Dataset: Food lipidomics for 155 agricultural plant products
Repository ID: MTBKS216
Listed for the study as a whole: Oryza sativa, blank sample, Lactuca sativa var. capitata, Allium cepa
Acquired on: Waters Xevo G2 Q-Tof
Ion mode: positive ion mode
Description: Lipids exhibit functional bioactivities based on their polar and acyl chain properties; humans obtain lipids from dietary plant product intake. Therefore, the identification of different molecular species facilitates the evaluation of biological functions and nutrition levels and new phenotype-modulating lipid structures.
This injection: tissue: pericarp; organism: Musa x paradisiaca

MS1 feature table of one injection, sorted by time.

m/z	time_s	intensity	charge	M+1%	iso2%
798.6355	356	5.4e2	-	-	-
913.7445	356	5.0e2	-	-	-
885.7331	356	4.8e2	-	-	-
552.4294	356	4.1e2	-	-	-
688.4888	356	1.4e3	-	-	-
696.6457	356	8.2e2	-	-	-
1194.8745	356	7.9e2	-	-	-
712.6823	356	3.4e2	-	-	-
878.6380	356	3.3e2	-	-	-
896.7239	357	5.3e2	-	-	-
169.1275	357	4.3e2	-	-	-
125.1067	357	2.8e2	-	-	-
714.5081	357	1.5e3	-	-	-
870.7138	357	1.4e3	-	-	-
912.7130	357	8.5e2	-	-	-
882.7154	357	8.3e2	1	56	-
947.5737	358	1.2e3	-	-	-
899.7584	358	8.6e2	-	-	-
149.0265	358	5.7e2	-	-	-
593.5354	358	5.0e2	-	-	-
760.5604	358	3.6e2	-	-	-
862.6525	358	1.4e3	-	-	-
1072.7781	358	1.3e3	-	-	-
712.4793	358	8.4e2	-	-	-
980.7626	358	6.8e2	-	-	-
1074.7815	358	6.2e2	-	-	-
279.1556	358	5.8e2	-	-	-
1005.7710	358	4.2e2	-	-	-
139.1227	358	3.5e2	-	-	-
781.5710	358	3.2e2	-	-	-
756.5442	359	1.2e3	-	-	-
821.6877	359	1.0e3	-	-	-
823.6348	359	9.6e2	1	35	-
798.6570	359	5.8e2	-	-	-
900.6504	359	5.5e2	-	-	-
687.6060	359	3.0e2	-	-	-
395.3700	361	1.7e3	1	41	-
1002.7679	361	1.3e3	-	-	-
1073.8006	361	1.2e3	-	-	-
384.3726	361	9.1e2	-	-	-
872.7099	361	4.3e2	-	-	-
850.6320	363	1.2e3	1	73	-
383.3707	363	1.0e3	-	-	-
1195.8642	363	7.1e2	-	-	-
648.6073	363	4.7e2	-	-	-
687.6145	363	4.1e2	-	-	-
575.4883	365	6.7e2	-	-	-
784.6623	365	6.1e2	-	-	-
825.6689	365	4.9e2	-	-	-
852.6154	366	6.1e2	-	-	-
720.6498	366	5.7e2	-	-	-
781.5565	366	2.7e2	-	-	-
747.6061	367	1.8e3	-	-	-
758.5681	367	1.2e3	-	-	-
900.6829	367	7.6e2	-	-	-
1006.7888	367	6.7e2	1	61	-
648.6214	367	6.0e2	-	-	-
874.5356	367	3.2e2	-	-	-
1055.7947	368	1.7e3	-	-	-
860.7185	368	1.1e3	-	-	-
715.5079	368	6.2e2	-	-	-
169.1362	368	6.1e2	-	-	-
765.6104	368	3.5e2	-	-	-
710.4657	368	3.1e2	-	-	-
862.6695	368	2.8e2	-	-	-
188.9540	370	5.8e2	-	-	-
692.5169	370	4.7e2	-	-	-
710.6624	370	1.7e3	1	53	-
402.2868	370	6.4e2	-	-	-
797.6874	370	5.3e2	-	-	-
889.7277	370	4.8e2	-	-	-
817.6634	370	3.0e2	-	-	-
846.7136	371	1.2e3	1	57	-
874.7529	371	1.0e3	1	87	-
824.6831	371	8.8e2	-	-	-
425.3780	371	6.0e2	-	-	-
783.5759	371	5.9e2	-	-	-
670.6187	371	5.2e2	-	-	-
797.6520	371	5.1e2	-	-	-
183.1525	371	3.4e2	-	-	-
128.1082	371	3.1e2	-	-	-
756.5563	372	1.3e3	-	-	-
1196.8746	372	1.1e3	-	-	-
797.6682	372	7.1e2	-	-	-
798.6709	372	6.9e2	-	-	-
896.7081	372	4.4e2	-	-	-
852.6805	372	3.8e2	-	-	-
906.7439	372	3.4e2	-	-	-
926.7594	372	3.1e2	-	-	-
781.5536	372	3.0e2	-	-	-
1010.7838	372	1.4e3	-	-	-
882.7052	372	7.3e2	-	-	-
816.6631	372	4.0e2	-	-	-
783.6463	373	1.8e3	-	-	-
860.7354	373	1.5e3	-	-	-
554.4389	373	7.8e2	-	-	-
823.6770	373	4.5e2	-	-	-
689.4876	373	3.1e2	-	-	-
427.3052	373	2.7e2	-	-	-
900.7388	374	1.6e3	-	-	-
868.6962	374	8.4e2	-	-	-
883.6979	374	7.1e2	-	-	-
715.6558	374	3.8e2	-	-	-
901.7655	374	1.1e3	-	-	-
884.7405	374	1.0e3	-	-	-
1095.7338	374	5.1e2	-	-	-
169.1289	374	4.0e2	-	-	-
409.4411	374	3.9e2	-	-	-
671.4586	374	3.8e2	-	-	-
129.1037	374	3.8e2	-	-	-
812.6261	374	3.1e2	-	-	-
902.7438	375	1.1e3	-	-	-
147.9283	375	7.7e2	-	-	-
151.1250	375	3.3e2	-	-	-
554.4445	377	1.5e3	-	-	-
863.6738	377	7.1e2	-	-	-
628.5685	377	6.7e2	-	-	-
872.7317	377	5.0e2	-	-	-
1460.9444	377	2.8e2	-	-	-
621.5813	377	2.8e2	-	-	-
845.6910	377	1.2e3	-	-	-
149.9335	377	7.7e2	-	-	-
630.5849	377	4.8e2	-	-	-
628.5491	377	4.1e2	-	-	-
950.5746	377	3.6e2	-	-	-
833.6929	378	9.1e2	-	-	-
786.6166	378	4.0e2	-	-	-
620.5745	378	3.9e2	-	-	-
338.3472	378	7.0e2	-	-	-
668.6429	378	6.4e2	-	-	-
712.5007	378	3.9e2	-	-	-
752.6293	378	2.7e2	-	-	-
709.7042	379	1.0e3	-	-	-
872.6953	379	1.1e3	-	-	-
758.5687	379	1.0e3	-	-	-
782.5656	379	4.8e2	-	-	-
710.6953	379	4.8e2	-	-	-
183.1474	379	4.8e2	-	-	-
1197.8858	379	3.3e2	1	65	-
251.1801	379	3.2e2	-	-	-
826.6394	379	2.9e2	-	-	-
903.7356	379	2.8e2	-	-	-
652.5609	380	4.5e2	-	-	-
129.1010	380	4.0e2	-	-	-
814.6343	380	2.7e2	-	-	-
831.6590	381	5.1e2	-	-	-
637.5865	381	4.9e2	-	-	-
787.6719	381	4.0e2	-	-	-
151.1215	381	3.0e2	-	-	-
450.3505	381	3.0e2	-	-	-
780.5523	381	9.0e2	-	-	-
757.5519	381	5.0e2	-	-	-
872.5966	382	9.5e2	-	-	-
830.6577	382	8.4e2	-	-	-
167.0338	382	7.6e2	-	-	-
714.5042	382	5.5e2	-	-	-
409.3828	382	5.2e2	-	-	-
139.1227	382	4.9e2	-	-	-
861.7190	382	4.9e2	-	-	-
815.7732	382	3.4e2	-	-	-
920.6699	382	3.3e2	-	-	-
1032.7894	382	3.3e2	-	-	-
672.6324	382	3.2e2	-	-	-
769.7514	382	3.1e2	-	-	-
778.5396	382	2.8e2	-	-	-
844.6635	382	1.7e3	-	-	-
782.6556	382	1.1e3	-	-	-
839.6482	382	9.2e2	-	-	-
777.6187	382	4.2e2	-	-	-
828.6276	382	4.2e2	-	-	-
1178.8280	382	3.8e2	-	-	-
738.4835	382	1.0e3	-	-	-
631.5997	382	8.3e2	-	-	-
824.6708	382	6.9e2	-	-	-
781.5599	382	6.9e2	-	-	-
427.3765	382	5.8e2	-	-	-
301.2133	382	5.1e2	-	-	-
614.5845	382	4.4e2	-	-	-
111.0925	382	3.8e2	-	-	-
1056.7968	382	1.5e3	1	48	22
740.7176	382	8.4e2	-	-	-
714.6989	382	6.1e2	-	-	-
782.5809	382	5.5e2	-	-	-
831.6755	382	4.5e2	-	-	-
722.6410	383	1.6e3	-	-	-
740.4834	383	1.3e3	-	-	-
1031.7858	383	7.7e2	-	-	-
900.6828	383	6.9e2	-	-	-
425.3719	383	6.2e2	-	-	-
704.6459	383	5.8e2	-	-	-
909.7341	383	5.8e2	-	-	-
855.6571	383	5.7e2	-	-	-
857.6734	383	5.2e2	-	-	-
653.5595	383	4.8e2	-	-	-
765.6058	383	4.1e2	-	-	-
908.7365	383	3.9e2	-	-	-
795.6160	383	3.7e2	-	-	-
673.4773	383	2.8e2	-	-	-
650.6292	383	1.2e3	-	-	-
613.5729	383	1.1e3	-	-	-
835.2305	383	4.4e2	-	-	-
723.5547	383	4.3e2	-	-	-
407.3714	383	4.0e2	-	-	-
900.6673	383	4.0e2	-	-	-
425.3909	383	4.0e2	-	-	-
872.5369	383	3.2e2	-	-	-
630.5873	383	1.1e3	-	-	-
763.6700	383	8.1e2	-	-	-
702.5959	383	6.2e2	-	-	-
749.6108	383	5.7e2	-	-	-
764.6836	383	5.2e2	-	-	-
114.0934	383	4.7e2	-	-	-
689.5026	383	3.1e2	-	-	-
834.2121	383	3.0e2	-	-	-
722.5692	383	2.9e2	-	-	-
884.7017	383	6.6e2	-	-	-
714.6695	383	5.6e2	-	-	-
886.7415	383	5.1e2	-	-	-
1058.7876	383	3.9e2	-	-	-
657.5962	383	3.6e2	-	-	-
902.7245	383	3.2e2	-	-	-
1029.7570	384	1.8e3	1	79	-
748.5901	384	1.7e3	-	-	-
1056.8117	384	1.5e3	1	63	-
170.1296	384	1.3e3	-	-	-
684.6695	384	1.0e3	-	-	-
832.2371	384	1.0e3	-	-	-
828.6434	384	7.4e2	-	-	-
794.6235	384	3.2e2	-	-	-
871.5567	384	1.1e3	-	-	-
783.6390	384	5.2e2	-	-	-
1172.8917	384	3.9e2	-	-	-
723.6636	384	3.6e2	-	-	-
1027.8383	385	1.1e3	-	-	-
575.5017	385	7.0e2	-	-	-
558.5096	385	5.7e2	-	-	-
482.4874	385	5.5e2	-	-	-
219.1675	385	4.6e2	-	-	-
833.2279	385	7.2e2	1	49	-
700.6051	385	6.6e2	-	-	-
750.6264	386	1.0e3	-	-	-
760.6606	386	9.8e2	-	-	-
786.6627	386	7.8e2	-	-	-
1027.7855	386	5.4e2	-	-	-
858.7064	386	4.9e2	-	-	-
723.5775	386	3.2e2	-	-	-
649.6159	386	1.0e3	-	-	-
871.5708	386	9.8e2	-	-	-
759.6347	386	7.7e2	-	-	-
759.5737	386	7.5e2	-	-	-
830.6606	386	5.6e2	-	-	-
762.6550	386	5.4e2	-	-	-
575.5198	386	3.8e2	-	-	-
301.2115	386	3.5e2	-	-	-
151.1219	386	3.2e2	-	-	-
557.4911	386	1.4e3	-	-	-
912.7429	386	5.7e2	-	-	-
392.2813	386	4.9e2	-	-	-
886.6580	386	4.0e2	-	-	-
171.1547	386	4.0e2	-	-	-
782.5583	386	3.6e2	-	-	-
783.6541	386	3.5e2	-	-	-
670.6126	386	3.4e2	-	-	-
777.6294	386	3.3e2	-	-	-
887.7420	386	2.9e2	-	-	-
491.4984	386	2.7e2	-	-	-
795.6276	387	4.5e2	-	-	-
757.5611	387	4.2e2	-	-	-
885.6928	387	4.2e2	-	-	-
852.6629	387	3.5e2	-	-	-
812.6816	387	3.5e2	-	-	-
693.4383	387	2.9e2	-	-	-
767.6491	387	2.9e2	-	-	-
699.6153	387	1.1e3	-	-	-
190.9588	387	8.7e2	-	-	-
149.0200	387	7.1e2	-	-	-
573.4719	387	7.0e2	-	-	-
735.6519	387	5.4e2	-	-	-
876.5340	387	4.3e2	-	-	-
807.6676	387	3.0e2	-	-	-
716.5324	387	2.9e2	-	-	-
898.7362	387	1.1e3	-	-	-
717.6229	387	6.4e2	-	-	-
796.6249	387	4.2e2	-	-	-
778.6738	387	7.6e2	-	-	-
748.6436	387	6.2e2	-	-	-
691.5176	387	6.1e2	-	-	-
896.7155	387	4.6e2	-	-	-
723.5658	387	4.5e2	-	-	-
558.4942	387	4.4e2	-	-	-
207.1585	387	3.7e2	-	-	-
776.6740	387	3.0e2	-	-	-
701.5817	388	1.4e3	-	-	-
188.9575	388	1.4e3	-	-	-
875.5277	388	7.9e2	-	-	-
900.7389	388	7.3e2	-	-	-
841.6779	388	6.9e2	-	-	-
421.3809	388	6.2e2	-	-	-
621.5518	388	5.5e2	-	-	-
171.1451	388	5.4e2	-	-	-
778.7018	388	4.6e2	-	-	-
1056.7603	388	3.8e2	-	-	-
872.6317	388	3.5e2	-	-	-
752.6410	388	3.1e2	-	-	-
785.5977	388	3.1e2	-	-	-
758.5593	388	1.5e3	-	-	-
690.4952	388	1.5e3	1	20	-
750.6148	388	1.3e3	1	23	-
1089.8280	388	7.2e2	-	-	-
886.7442	388	5.7e2	-	-	-
689.4904	388	4.7e2	-	-	-
945.7631	388	4.5e2	-	-	-
1100.8030	388	3.5e2	-	-	-
125.1085	388	3.1e2	-	-	-
567.4144	388	2.8e2	-	-	-
760.5840	388	2.7e2	-	-	-
899.7230	388	1.2e3	-	-	-
873.5137	388	8.7e2	-	-	-
812.6961	388	5.6e2	-	-	-
732.6396	388	4.4e2	-	-	-
916.7434	388	4.1e2	-	-	-
900.6426	388	4.0e2	-	-	-
409.3411	388	3.3e2	-	-	-
684.5915	388	3.1e2	-	-	-
734.6527	388	7.0e2	-	-	-
712.4806	388	3.7e2	-	-	-
684.6341	388	3.4e2	-	-	-
622.5582	388	3.1e2	-	-	-
697.6216	388	3.0e2	-	-	-
690.5067	389	1.6e3	-	-	-
1088.8051	389	1.4e3	-	-	-
843.6842	389	8.1e2	-	-	-
465.4788	389	7.4e2	-	-	-
725.6567	389	5.6e2	-	-	-
128.1089	389	3.7e2	-	-	-
698.6372	389	3.1e2	-	-	-
715.5124	389	2.8e2	-	-	-
1088.8244	389	1.1e3	-	-	-
724.6659	389	6.1e2	-	-	-
869.6485	389	6.0e2	-	-	-
828.6522	389	5.6e2	-	-	-
466.4627	389	4.5e2	-	-	-
419.3203	389	4.2e2	-	-	-
621.5745	389	4.0e2	-	-	-
903.6861	389	3.9e2	-	-	-
409.3700	389	3.1e2	-	-	-
393.3536	389	3.1e2	-	-	-
842.6610	389	1.3e3	-	-	-
899.7463	389	6.7e2	-	-	-
900.7673	389	5.4e2	-	-	-
129.1045	389	5.2e2	-	-	-
872.5615	389	5.1e2	-	-	-
701.5873	389	5.0e2	-	-	-
872.7321	389	3.9e2	1	77	-
575.5091	389	3.5e2	-	-	-
887.7595	389	3.0e2	-	-	-
869.6869	390	1.4e3	-	-	-
871.7108	390	1.1e3	-	-	-
707.6417	390	9.2e2	-	-	-
872.7027	390	8.5e2	-	-	-
898.7187	390	6.4e2	-	-	-
1094.7843	390	5.8e2	-	-	-
427.3789	390	5.7e2	-	-	-
714.5109	390	5.5e2	-	-	-
798.6755	390	3.8e2	-	-	-
789.6197	390	3.4e2	-	-	-
1462.9862	390	8.2e2	-	-	-
861.7313	390	5.5e2	-	-	-
782.5654	390	4.1e2	-	-	-
646.5953	390	4.0e2	-	-	-
707.6115	390	3.4e2	-	-	-
383.3724	390	3.1e2	-	-	-
1463.0341	391	8.5e2	-	-	-
1463.9709	391	6.8e2	1	42	-
1089.8423	391	5.7e2	-	-	-
786.5967	391	3.9e2	-	-	-
395.3653	391	3.6e2	-	-	-
642.5719	391	3.3e2	-	-	-
810.6987	391	3.1e2	-	-	-
188.9642	391	3.0e2	-	-	-
671.4615	391	2.9e2	-	-	-
772.2745	391	1.2e3	-	-	-
642.5473	391	6.5e2	-	-	-
700.6115	391	5.9e2	-	-	-
687.6225	391	5.1e2	-	-	-
689.4920	391	4.9e2	-	-	-
764.6645	391	3.9e2	-	-	-
1076.8197	391	3.0e2	-	-	-
465.4651	392	1.4e3	-	-	-
879.6613	392	1.4e3	-	-	-
825.6953	392	1.0e3	-	-	-
873.5299	392	1.0e3	1	50	-
1172.8845	392	7.8e2	-	-	-
708.6430	392	7.7e2	-	-	-
687.5974	392	6.0e2	-	-	-
690.5963	392	5.4e2	-	-	-
279.1569	392	4.9e2	-	-	-
293.2128	392	4.2e2	-	-	-
573.4795	392	4.1e2	-	-	-
783.5690	392	3.1e2	-	-	-
